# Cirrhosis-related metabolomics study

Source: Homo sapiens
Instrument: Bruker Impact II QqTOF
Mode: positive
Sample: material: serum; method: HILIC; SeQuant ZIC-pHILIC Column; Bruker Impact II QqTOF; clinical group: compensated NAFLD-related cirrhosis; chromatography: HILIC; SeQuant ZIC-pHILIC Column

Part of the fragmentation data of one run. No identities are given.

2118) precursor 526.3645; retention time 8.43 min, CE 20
86.0961 21
104.1077 398
105.1109 33
184.0730 433
185.0765 27
506.3614 50
524.3723 999

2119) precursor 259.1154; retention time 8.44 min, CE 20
84.0447 999
129.0659 115
130.0503 337
147.0758 68
241.0829 131

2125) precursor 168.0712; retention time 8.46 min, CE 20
120.0805 454
168.0684 999

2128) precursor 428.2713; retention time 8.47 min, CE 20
71.0857 87
95.0854 72
98.9843 129
155.0104 429
239.2342 120
311.2558 82
313.2734 984
314.2777 194
393.2403 999
394.2450 223

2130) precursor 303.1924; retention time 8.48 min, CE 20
70.0652 999
303.1894 547

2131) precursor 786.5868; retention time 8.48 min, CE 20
184.0735 999
784.5892 510

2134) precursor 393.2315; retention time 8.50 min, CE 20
155.0094 999

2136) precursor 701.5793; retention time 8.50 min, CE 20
184.0726 999

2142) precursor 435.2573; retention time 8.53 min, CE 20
337.2756 999
339.2880 725

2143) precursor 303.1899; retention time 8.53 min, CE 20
70.0656 999
303.1911 488

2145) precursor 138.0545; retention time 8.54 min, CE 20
138.0546 999

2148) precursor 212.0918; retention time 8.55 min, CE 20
212.0955 999
